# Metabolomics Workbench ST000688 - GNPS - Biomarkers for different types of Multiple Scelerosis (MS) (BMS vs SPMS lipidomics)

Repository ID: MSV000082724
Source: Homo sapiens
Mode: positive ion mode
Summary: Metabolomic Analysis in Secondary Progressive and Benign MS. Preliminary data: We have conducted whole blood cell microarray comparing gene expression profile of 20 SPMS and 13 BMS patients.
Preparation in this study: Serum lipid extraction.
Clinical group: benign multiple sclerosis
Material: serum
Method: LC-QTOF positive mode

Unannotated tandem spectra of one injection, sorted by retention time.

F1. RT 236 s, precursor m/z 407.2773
171.0992   1
363.2831   13
389.3337   1
407.2752   100

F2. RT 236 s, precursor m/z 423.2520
165.0859   2
214.9880   7
335.2521   9
365.1004   7
391.3232   5
405.3702   36
423.2473   100

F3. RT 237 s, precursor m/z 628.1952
207.0295   4
223.0617   22
241.0733   5
266.9972   18
281.0491   21
285.0088   7
297.0813   14
299.0615   6
341.0187   13
355.0685   87
359.0228   4
371.0985   100
389.1060   3
415.2535   4
429.0866   13
445.1197   41
593.1453   3
593.1651   10
609.8736   3
611.1848   3
611.3234   3
628.1948   78

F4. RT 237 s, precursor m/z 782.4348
184.0721   11
219.1740   1
368.1564   1
546.2496   2
564.2623   1
599.5004   1
723.4879   1
780.0774   1
782.4324   100

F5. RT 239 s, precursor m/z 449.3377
59.0618   100
361.3031   2
417.3323   15
431.3590   4
431.3915   7

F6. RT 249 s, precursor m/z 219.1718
54.9870   3
56.9670   2
71.9528   3
91.0534   2
98.9756   88
105.0700   2
116.9858   6
119.0849   6
121.1002   4
133.0999   6
145.1008   4
147.0803   2
147.1167   2
158.9958   7
159.0320   28
159.0792   2
161.0970   2
161.1304   3
175.1462   2
177.0431   8
203.1419   28
219.1737   100

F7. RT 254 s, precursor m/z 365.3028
79.0539   3
88.0733   1
88.1132   21
165.1621   1
185.0403   15
203.0514   13
320.2993   1
347.1839   6
365.3021   100

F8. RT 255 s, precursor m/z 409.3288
57.0748   2
71.0894   3
72.0901   3
88.1152   5
149.0222   25
150.0257   16
167.0338   9
195.1216   5
196.1259   4
280.1649   13
349.3304   5
377.3350   5
391.3532   18
392.2878   15
409.3282   100

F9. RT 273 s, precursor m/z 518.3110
159.0637   3
180.9768   19
198.9880   2
359.1711   2
360.3224   90
376.2932   4
458.2908   11
476.3045   5
518.3109   100

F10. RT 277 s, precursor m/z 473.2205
147.0201   12
147.1164   4
165.0306   5
210.9915   3
229.0013   4
249.0675   4
305.0333   5
305.1294   6
361.0959   10
361.1919   16
413.2651   4
417.1581   100
417.2542   10
473.2206   45

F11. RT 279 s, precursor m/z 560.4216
88.1126   27
285.2430   1
315.1434   1
361.1917   1
397.2929   2
413.2873   1
417.2481   1
440.8994   1
455.3349   1
473.3173   3
524.4510   2
525.4116   1
525.4666   1
525.8989   1
526.8916   1
542.4685   3
542.8245   2
543.4703   1
558.6302   1
558.6749   1
558.7067   1
560.4231   100

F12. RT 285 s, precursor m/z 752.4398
132.1118   2
132.1378   82
184.0723   3
227.1994   2
509.1849   3
621.3110   9
750.0285   2
752.4423   100

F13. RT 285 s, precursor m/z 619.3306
184.0715   6
339.2500   100
619.3325   36

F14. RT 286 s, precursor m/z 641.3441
336.1805   2
455.1304   3
456.1318   2
510.1854   3
511.1934   10
512.1934   12
567.2509   4
568.2573   15
600.4325   4
623.3252   4
624.3215   100
641.3458   17

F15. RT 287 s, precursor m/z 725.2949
184.0728   3
542.4940   2
643.2913   100
666.4846   3
684.2349   20
725.2949   37

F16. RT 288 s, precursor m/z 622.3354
215.1423   5
216.1459   5
223.0515   20
224.0546   10
241.0617   3
271.2055   9
272.2088   13
279.1143   15
280.1176   13
335.1774   13
336.1808   17
397.0604   4
398.0641   4
433.1543   6
434.1580   8
453.1237   15
454.1268   26
509.1861   32
510.1895   100
565.2480   9
566.2521   72
620.3146   3

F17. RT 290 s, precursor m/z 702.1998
184.0732   34
185.0757   12
207.0305   7
223.0619   24
266.9982   6
281.0490   21
285.0158   6
297.0790   12
299.0619   11
341.0180   32
355.0705   90
359.0293   12
371.1008   87
429.0900   60
445.1198   57
503.1044   5
643.2906   9
644.2957   100
667.1805   19
672.1876   6
684.5123   10
684.6231   8

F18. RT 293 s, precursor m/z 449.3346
59.0619   100
59.0860   3
347.3282   11
431.3892   16
449.3316   68

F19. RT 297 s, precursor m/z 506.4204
88.0767   8
88.1128   95
207.0847   3
385.2886   4
386.2944   3
446.3689   5
470.4082   3
471.2213   3
488.4464   3
489.3139   4
489.3607   2
506.4202   100

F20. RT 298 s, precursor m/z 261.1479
54.9904   19
98.9769   100
99.9814   46
139.9993   18
141.0044   22
141.0404   12
158.0108   21
158.9937   26
159.0023   21
159.0297   36
159.0472   13
160.0346   19
178.0472   20
201.0612   22
243.2061   16

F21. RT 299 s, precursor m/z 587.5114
59.0642   6
250.1756   100
382.8233   3

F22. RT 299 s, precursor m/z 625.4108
105.0705   16
505.3545   1
565.2409   2
625.4099   100

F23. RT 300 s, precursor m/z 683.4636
59.0621   8
59.0736   2
264.2637   5
265.2721   3
500.4442   10
623.3185   14
623.4316   13
624.4388   13
683.4609   100

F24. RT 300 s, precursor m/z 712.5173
88.1121   12
184.0720   3
574.8171   4
627.4401   2
712.5158   100

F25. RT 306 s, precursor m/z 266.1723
115.0744   4
121.0328   9
122.0301   6
149.0236   95
150.0254   100
192.0741   7
192.9543   5
224.9709   5
266.1724   79

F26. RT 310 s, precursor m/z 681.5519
184.0738   3
468.4767   2
474.4678   2
492.4765   2
498.4840   20
621.3035   1
622.4771   34
679.3433   1
681.5510   100

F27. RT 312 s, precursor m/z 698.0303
146.9811   3
514.4595   20
515.4636   58
638.4517   19
639.4561   100

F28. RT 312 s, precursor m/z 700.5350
184.0721   2
280.2615   1
514.4598   2
515.4617   10
516.4636   8
517.4686   11
639.4559   3
640.4593   6
641.4592   23
698.2629   1
698.5322   1
700.5341   100

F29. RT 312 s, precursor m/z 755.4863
184.0718   4
492.4772   1
514.4597   15
572.5031   4
638.4519   27
696.4867   2
696.4977   2
697.5272   60
755.4838   100

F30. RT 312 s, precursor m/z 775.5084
146.9817   1
184.0736   3
503.2892   1
514.4593   2
570.4601   1
591.4371   2
592.4440   12
638.4537   1
656.4108   1
697.5209   1
713.4824   1
715.4251   1
715.5044   1
716.4365   11
773.0277   1
775.5087   100

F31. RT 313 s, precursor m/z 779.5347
184.0717   11
185.0762   2
514.4585   9
616.4073   1
638.4519   17
697.5245   53
779.5363   100

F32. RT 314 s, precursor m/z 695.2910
184.0776   10
236.2401   12
252.2278   7
280.2618   7
418.1999   6
448.7826   14
449.2805   6
474.4612   35
475.4679   52
492.4779   71
493.4789   35
512.4409   27
580.5392   29
628.3976   12
636.4319   37
638.4545   9
654.4075   28
655.4199   27
656.4148   6
664.9776   9
665.4802   100
665.9816   21

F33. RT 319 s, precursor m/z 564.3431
203.1413   2
219.1742   61
260.1645   26
282.0450   1
345.0672   1
346.1762   40
445.2210   1
546.5123   2
547.3338   3
564.3450   100

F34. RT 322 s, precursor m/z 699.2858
125.0039   3
184.0733   34
514.4738   7
515.4634   7
516.4746   64
519.4974   10
639.4653   19
640.4648   100
654.4537   13

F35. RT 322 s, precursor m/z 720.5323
86.0981   1
184.0722   3
262.2533   1
280.2623   2
346.0175   1
461.7926   2
462.2900   1
500.4821   11
501.4846   2
518.4932   10
519.5011   2
636.4099   1
654.4180   1
661.4540   1
680.4289   4
681.4390   1
690.9961   7
691.4991   5
718.1954   1
720.5341   100

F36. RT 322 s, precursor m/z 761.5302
184.0721   26
185.0763   7
443.2379   5
444.2206   15
472.7787   8
500.4861   8
540.4750   28
541.4760   5
650.4255   9
664.4669   35
665.4747   6
680.4338   9
701.9891   20
702.4858   14
703.5689   16
723.5419   81
724.5526   17
731.5280   48
732.0261   29
740.4578   5
759.1185   3
761.5359   100

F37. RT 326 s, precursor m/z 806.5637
184.0719   21
222.0898   1
341.1219   1
537.3402   2
541.4735   1
550.3487   3
606.4129   1
621.4365   1
623.4850   2
650.4377   2
660.4556   2
661.4653   21
665.4673   2
693.4537   1
706.4659   2
723.5430   1
724.5399   9
747.4677   1
747.4949   1
760.5517   2
803.9581   1
806.5554   100

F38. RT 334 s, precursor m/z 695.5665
482.4875   2
488.4826   2
506.4923   1
512.4990   13
530.5166   1
636.4930   30
693.3586   1
695.5657   100

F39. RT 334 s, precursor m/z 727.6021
184.0728   100
544.4464   3
668.4395   20
709.5666   3

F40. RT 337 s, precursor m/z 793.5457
162.9534   6
184.0728   33
491.2961   3
528.4738   2
610.4247   2
610.4358   3
610.5002   2
652.4633   13
664.4583   2
711.5401   35
717.4520   2
733.4169   4
733.4436   2
734.4250   47
764.0488   2
776.5084   2
776.5478   2
791.0226   2
793.5505   100

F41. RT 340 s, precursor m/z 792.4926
124.9997   1
162.9532   2
184.0720   16
339.2902   1
409.1794   1
431.2082   1
490.2885   5
512.2712   1
542.3212   1
571.4672   1
581.4557   1
609.4255   2
609.4431   1
609.4914   1
693.4459   1
733.4203   16
752.5158   1
775.5508   1
789.9384   1
792.4976   100

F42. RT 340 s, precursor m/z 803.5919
146.9807   2
184.0724   11
219.1740   100
220.1772   77
221.1803   19
598.4923   3
619.4698   3
620.4738   21
730.4713   3
744.4667   22
786.5338   27

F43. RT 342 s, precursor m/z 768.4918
86.0957   1
162.9547   3
184.0726   11
547.4722   1
585.4209   1
709.4227   21
766.0215   1
766.0675   1
768.4954   100

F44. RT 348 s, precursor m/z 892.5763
184.0727   1
483.2487   1
542.3162   1
566.3528   1
590.3174   1
611.4981   1
615.5301   3
627.5375   2
709.4347   1
709.5169   13
778.5355   2
802.5259   1
833.4440   2
833.5102   17
863.0150   2
875.5685   1
889.6961   1
892.5831   100

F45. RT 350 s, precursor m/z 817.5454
120.0202   2
179.1070   4
184.0726   17
219.1733   15
470.2256   4
518.2545   3
519.2661   3
519.2806   2
526.2970   3
619.4697   9
688.3998   2
703.5721   4
725.5383   4
725.5580   3
730.5381   4
743.4648   6
744.4696   2
758.4602   3
758.5635   2
759.5627   14
802.5381   3
817.5453   100

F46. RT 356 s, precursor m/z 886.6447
104.1067   1
124.9997   1
184.0724   21
367.1386   1
621.4744   1
703.5723   16
745.4738   1
804.5488   3
806.5759   3
826.5238   1
886.6409   100

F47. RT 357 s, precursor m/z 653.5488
119.0856   1
131.0870   1
175.0150   1
184.0733   1
231.0765   1
275.0672   1
331.1302   18
367.3195   1
387.1929   22
597.3914   2
636.4229   1
651.4250   1
651.4644   1
653.5496   100

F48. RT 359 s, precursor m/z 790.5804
86.0973   5
146.9811   6
184.0727   36
369.3515   19
404.3879   8
585.4890   9
607.4694   98
649.5121   7
731.4624   100
778.5355   5
788.0012   6

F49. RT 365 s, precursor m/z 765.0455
184.0726   34
185.0761   4
339.2885   5
340.2922   3
580.5478   2
621.4857   2
623.5026   15
624.5062   100
666.4837   2
707.5410   3
725.5612   6
751.5715   5
765.0377   10

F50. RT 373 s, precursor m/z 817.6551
86.0968   21
124.9995   6
184.0724   100
185.0763   8
198.0894   8
478.3298   3
496.3390   3
550.3297   6
634.4864   5
645.4850   6
646.4816   3
746.5697   24
755.5292   3
758.4803   5
759.5673   7
769.4771   8
770.4631   4
804.5542   5
805.5532   8
806.5670   71
807.5740   17
809.5867   2

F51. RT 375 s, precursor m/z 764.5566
184.0730   11
579.5340   20
623.5027   100

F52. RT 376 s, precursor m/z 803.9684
146.9812   5
184.0727   5
313.2725   3
599.5022   8
621.4843   98
745.4763   100
801.9611   4

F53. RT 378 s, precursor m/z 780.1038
146.9813   12
184.0727   23
575.5027   21
597.4847   82
721.4765   100
758.5672   5
759.5742   4
778.0322   4

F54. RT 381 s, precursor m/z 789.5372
125.0001   2
184.0730   13
185.0764   1
478.2644   1
478.3297   10
502.3307   6
503.3323   1
526.3292   5
533.3001   1
575.5045   2
599.5059   1
606.5186   2
649.4211   1
649.5267   2
661.4225   4
661.9263   2
688.2708   1
730.4984   2
772.5436   1
782.5701   4
787.0022   1
789.5455   100

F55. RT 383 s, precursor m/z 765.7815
184.0731   31
185.0756   2
576.5046   3
579.5355   9
580.5377   75
623.5024   7
624.5060   100
625.5175   16
706.5089   4

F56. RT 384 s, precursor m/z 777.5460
184.0719   3
419.2549   1
478.2597   1
478.3293   11
479.3310   1
490.2975   1
502.2513   1
502.3284   13
503.3323   2
521.3036   1
575.5016   5
576.5106   1
605.5479   1
636.5037   1
637.4207   1
649.4197   5
649.9222   2
664.2654   2
665.2685   1
713.4404   1
737.4445   1
777.5406   100

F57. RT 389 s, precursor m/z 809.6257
124.9991   5
184.0722   100
185.0750   34
806.9767   8

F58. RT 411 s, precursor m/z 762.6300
86.0975   2
124.9998   5
184.0730   100
185.0758   56
186.0777   29
385.2742   2
760.1331   9

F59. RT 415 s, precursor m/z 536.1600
73.0473   5
147.0652   14
149.0434   7
221.0849   8
223.0585   4
265.0188   6
281.0513   92
297.0809   6
299.0634   37
324.9940   5
326.9646   24
341.0216   13
355.0710   3
415.0338   32
503.1043   39
519.1401   38
534.4915   3
536.1668   100

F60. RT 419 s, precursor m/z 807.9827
146.9814   10
184.0729   25
465.2371   3
603.5329   19
625.5154   77
749.5082   100
787.5994   2
805.9739   4

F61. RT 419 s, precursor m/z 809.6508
146.9812   3
184.0732   83
604.5374   5
625.5154   3
626.5192   20
749.5090   3
750.5126   27
791.6425   2
809.6423   100

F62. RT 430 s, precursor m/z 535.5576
252.2686   10
253.2722   10
264.2691   95
265.2727   100
270.2791   2
271.2824   2
282.2796   14
283.2831   16
505.5174   6
517.5175   20

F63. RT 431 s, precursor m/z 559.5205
252.2655   5
253.2726   1
264.2687   31
265.2737   33
270.2809   4
282.2784   2
283.2835   4
525.9058   1
541.5460   1
557.7452   2
559.5255   100
